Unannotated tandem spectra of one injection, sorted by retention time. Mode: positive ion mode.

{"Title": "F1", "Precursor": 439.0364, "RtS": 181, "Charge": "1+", "ms2": [[190.0319,211],[318.6903,21],[326.0425,83],[351.0392,49],[369.0474,289],[409.0246,39],[421.0250,523],[439.0354,1000]]}

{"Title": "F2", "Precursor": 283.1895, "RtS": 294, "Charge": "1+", "ms2": [[79.0544,88],[81.0699,630],[83.0857,95],[91.0544,72],[93.0700,158],[95.0854,821],[97.0646,67],[97.1011,68],[105.0698,170],[107.0855,131],[109.1010,173],[119.0854,292],[121.1011,110],[133.1010,195],[135.1165,252],[137.1323,1000],[161.1324,590],[179.1429,479],[197.1536,64],[233.1534,76],[265.1790,74],[283.1877,530]]}

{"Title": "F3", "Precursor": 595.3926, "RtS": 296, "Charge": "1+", "ms2": [[137.0052,55],[190.0317,159],[201.0906,46],[258.1609,128],[274.1800,49],[291.1407,46],[376.1907,42],[410.1781,1000]]}

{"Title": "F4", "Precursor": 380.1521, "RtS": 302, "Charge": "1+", "ms2": [[90.9476,61],[97.0645,40],[102.0549,81],[213.0205,60],[227.0364,133],[231.0310,46],[239.0365,58],[245.0469,97],[251.0365,202],[251.0721,59],[253.0516,53],[255.0299,94],[257.0470,128],[265.0879,46],[267.0671,42],[269.0466,355],[273.0414,192],[283.0625,127],[291.1020,71],[293.0825,67],[293.1190,66],[295.1346,242],[297.0778,56],[309.1143,52],[311.0932,47],[313.1448,150],[323.0940,43],[339.1250,1000],[357.1355,741],[380.1519,70]]}

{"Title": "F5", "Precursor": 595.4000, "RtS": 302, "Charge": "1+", "ms2": [[120.0442,44],[137.0055,65],[187.0748,50],[190.0318,148],[201.0907,41],[258.1610,129],[274.1800,50],[291.1407,49],[410.1780,1000]]}

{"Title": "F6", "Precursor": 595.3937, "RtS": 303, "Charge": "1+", "ms2": [[137.0055,59],[187.0756,45],[190.0319,126],[201.0908,40],[258.1611,129],[274.1799,50],[291.1413,46],[376.1896,40],[410.1780,1000]]}

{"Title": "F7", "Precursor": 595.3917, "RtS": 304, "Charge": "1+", "ms2": [[120.0443,46],[137.0053,45],[187.0753,52],[190.0318,117],[258.1612,117],[274.1796,52],[291.1413,51],[410.1780,1000]]}

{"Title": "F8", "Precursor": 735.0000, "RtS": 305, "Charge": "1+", "ms2": [[94.0652,73],[100.0212,49],[125.8271,46],[128.0528,63],[147.1575,45],[171.0571,41],[216.0901,50],[415.3934,49],[446.9420,271],[470.0079,319],[485.9854,247],[500.9511,100],[516.9272,202],[529.9761,276],[532.9081,56],[563.9599,57],[617.9747,481],[630.0020,45],[633.9531,210],[657.0223,67],[701.0157,93],[735.0010,1000]]}

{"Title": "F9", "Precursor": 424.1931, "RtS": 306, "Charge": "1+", "ms2": [[120.0442,106],[137.0052,112],[188.0830,27],[190.0320,432],[201.0910,195],[272.1763,188],[288.1930,82],[305.1554,55],[349.9998,19],[390.2061,55],[424.1937,1000]]}

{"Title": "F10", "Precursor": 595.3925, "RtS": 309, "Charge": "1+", "ms2": [[120.0442,65],[137.0053,59],[187.0751,72],[190.0319,114],[258.1612,137],[274.1797,51],[291.1402,50],[376.1903,51],[410.1780,1000]]}

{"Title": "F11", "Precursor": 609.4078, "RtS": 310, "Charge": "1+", "ms2": [[120.0442,44],[137.0053,42],[190.0318,165],[201.0904,56],[272.1763,135],[305.1563,48],[424.1935,1000]]}

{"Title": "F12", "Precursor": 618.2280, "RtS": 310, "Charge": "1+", "ms2": [[190.0320,653],[450.0391,443],[618.2262,1000]]}

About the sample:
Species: Pseudomonas
Mass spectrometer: Q Exactive
Fraction: 13
Study: Fractions Pseudomonas
MassIVE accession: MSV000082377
